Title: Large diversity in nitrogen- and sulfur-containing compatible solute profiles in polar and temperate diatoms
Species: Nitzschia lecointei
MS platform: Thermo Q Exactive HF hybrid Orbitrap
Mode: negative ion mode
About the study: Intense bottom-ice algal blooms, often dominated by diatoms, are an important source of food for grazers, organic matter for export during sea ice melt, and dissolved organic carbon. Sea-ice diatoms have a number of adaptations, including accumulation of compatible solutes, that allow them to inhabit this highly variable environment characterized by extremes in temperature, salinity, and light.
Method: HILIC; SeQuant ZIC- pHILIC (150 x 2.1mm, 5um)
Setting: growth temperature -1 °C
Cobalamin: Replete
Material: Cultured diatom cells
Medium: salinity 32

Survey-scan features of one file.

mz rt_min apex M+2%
92.959 9.40 6.7e4 -
163.024 9.41 5.5e5 -
331.025 9.41 2.7e5 -
103.003 9.41 2.3e5 -
93.008 9.41 1.8e5 -
99.008 9.41 1.6e5 -
198.078 9.41 1.2e5 -
99.019 9.41 1.2e5 -
180.066 9.41 1.2e5 -
187.062 9.41 9.6e4 -
96.056 9.41 8.5e4 -
88.987 9.41 7.0e4 -
170.833 9.43 1.8e5 -
203.092 9.43 1.6e5 -
161.045 9.43 1.2e5 -
168.835 9.43 1.1e5 -
112.984 9.43 1.1e5 -
172.829 9.43 1.1e5 -
619.094 9.43 9.4e4 -
60.957 9.44 1.5e5 -
167.836 9.46 4.2e5 -
169.833 9.46 4.2e5 -
171.831 9.46 2.1e5 -
346.045 9.46 1.8e5 -
173.082 9.46 1.5e5 -
132.899 9.46 1.3e5 -
136.891 9.47 5.8e5 -
279.053 9.47 2.8e5 -
135.894 9.47 1.9e5 -
73.028 9.47 1.2e5 -
100.003 9.47 6.9e4 -
61.005 9.49 3.0e5 -
61.027 9.49 2.3e5 -
214.080 9.49 1.7e5 -
207.029 9.49 1.4e5 -
271.067 9.50 2.4e5 -
344.021 9.50 2.3e5 -
91.021 9.50 1.0e5 -
346.872 9.50 1.0e5 -
121.099 9.52 1.5e5 -
214.080 9.54 2.3e5 -
117.018 9.54 1.9e5 -
115.075 9.54 1.3e5 -
96.008 9.54 1.2e5 -
148.952 9.54 1.2e5 -
188.995 9.55 2.8e5 -
357.016 9.55 1.8e5 -
61.998 9.55 1.7e5 -
61.017 9.57 2.3e5 -
88.003 9.57 1.3e5 -
325.033 9.57 1.3e5 -
228.070 9.57 1.1e5 -
80.964 9.58 7.3e5 -
255.233 9.58 4.7e5 -
293.050 9.60 1.5e5 -
74.024 9.60 1.3e5 -
112.984 9.60 8.8e4 -
95.975 9.61 5.2e5 -
162.066 9.61 1.2e5 -
87.019 9.61 8.8e4 -
137.940 9.63 6.7e4 -
220.007 9.64 1.6e5 -
283.637 9.64 8.8e4 -
60.978 9.66 1.9e5 -
227.432 9.66 1.7e5 -
60.869 9.67 4.7e5 -
173.082 9.67 2.5e5 -
167.057 9.67 1.2e5 -
61.017 9.69 6.3e5 -
157.011 9.69 1.3e5 -
130.040 9.70 2.7e5 -
61.010 9.70 1.5e5 -
101.060 9.70 1.5e5 -
172.957 9.72 2.9e5 -
154.946 9.72 1.6e5 -
146.072 9.72 1.5e5 -
143.107 9.72 1.4e5 -
198.078 9.72 1.2e5 -
90.009 9.72 9.0e4 -
177.077 9.72 8.2e4 -
140.965 9.72 8.0e4 -
144.056 9.73 1.4e5 -
116.927 9.75 4.2e5 -
194.905 9.75 1.7e5 -
207.051 9.75 1.5e5 -
114.019 9.77 1.4e5 -
146.024 9.77 1.1e5 -
60.869 9.78 5.3e5 -
61.036 9.78 2.4e5 -
284.268 9.78 1.0e5 -
129.018 9.80 7.1e5 -
61.027 9.80 3.3e5 -
96.008 9.80 1.1e5 -
82.040 9.81 3.4e5 -
82.029 9.81 3.3e5 -
110.035 9.81 1.3e5 -
164.035 9.81 9.2e4 -
65.013 9.83 5.0e5 -
136.051 9.83 3.1e5 -
131.035 9.83 3.1e5 -
163.062 9.83 2.7e5 -
107.043 9.83 2.3e5 -
97.040 9.83 1.1e5 -
267.025 9.84 6.9e5 -
60.979 9.84 3.2e5 -
171.006 9.84 2.8e5 -
344.969 9.86 6.5e5 -
78.958 9.86 2.2e5 -
759.126 9.86 1.4e5 -
437.070 9.87 1.4e5 -
242.901 9.87 1.1e5 -
513.077 9.89 4.7e5 -
152.995 9.89 4.4e5 -
60.957 9.89 3.1e5 -
267.013 9.89 2.6e5 -
89.023 9.89 1.2e5 -
289.007 9.89 1.2e5 -
171.138 9.93 1.1e5 -
60.957 9.95 2.8e5 -
188.997 9.95 1.3e5 -
194.905 9.95 1.0e5 -
61.027 9.96 2.6e5 -
124.006 9.99 3.5e5 -
130.040 10.01 3.6e5 -
118.040 10.01 3.3e5 -
131.035 10.01 3.2e5 -
157.051 10.01 2.8e5 -
122.035 10.01 2.2e5 -
187.061 10.01 1.1e5 -
65.013 10.03 4.9e5 -
148.051 10.03 3.6e5 -
110.035 10.03 2.2e5 -
177.077 10.03 1.7e5 -
61.036 10.04 2.2e5 -
339.904 10.04 2.1e5 -
88.003 10.04 9.9e4 -
337.906 10.05 3.2e5 -
60.974 10.05 1.5e5 -
61.027 10.07 2.9e5 -
158.007 10.08 4.9e5 -
204.051 10.08 1.3e5 -
177.040 10.10 1.6e5 -
72.992 10.10 1.4e5 -
80.011 10.10 9.3e4 -
116.933 10.11 1.3e5 -
92.024 10.13 4.6e5 -
136.051 10.13 4.0e5 -
134.035 10.13 3.9e5 -
81.045 10.13 2.8e5 -
107.024 10.13 2.3e5 -
138.066 10.13 2.1e5 -
162.066 10.13 1.5e5 -
99.019 10.13 1.5e5 -
120.056 10.14 4.0e5 -
186.078 10.14 1.9e5 -
169.098 10.14 1.8e5 -
189.077 10.14 1.7e5 -
146.072 10.14 1.5e5 -
144.056 10.14 1.3e5 -
206.163 10.14 8.6e4 -
61.115 10.16 4.9e5 -
166.043 10.16 1.6e5 -
149.024 10.16 1.5e5 -
284.268 10.16 7.3e4 -
114.935 10.17 2.6e5 -
193.014 10.17 2.2e5 -
320.173 10.17 2.0e5 -
144.981 10.17 1.7e5 -
256.236 10.17 8.2e4 -
123.901 10.19 2.4e5 -
214.080 10.19 2.1e5 -
282.102 10.19 1.4e5 -
198.992 10.19 1.1e5 -
61.027 10.20 2.7e5 -
102.055 10.20 2.4e5 -
599.151 10.20 1.3e5 -
145.051 10.22 6.1e5 -
119.053 10.22 2.2e5 -
173.082 10.22 8.5e4 -
91.029 10.23 6.8e5 -
597.154 10.23 6.4e5 -
195.033 10.23 6.1e5 -
121.051 10.23 3.1e5 -
329.074 10.23 2.9e5 -
133.051 10.23 2.7e5 -
731.194 10.23 2.7e5 -
60.957 10.23 2.6e5 -
171.067 10.23 2.6e5 -
227.430 10.23 1.6e5 -
115.075 10.23 1.4e5 -
119.016 10.23 1.2e5 -
253.003 10.23 9.3e4 -
160.051 10.23 8.4e4 -
129.003 10.25 2.2e5 -
111.005 10.25 1.3e5 -
463.114 10.26 6.7e5 16
237.025 10.26 2.8e5 -
61.004 10.26 2.3e5 -
141.001 10.26 1.7e5 -
183.014 10.27 3.0e5 -
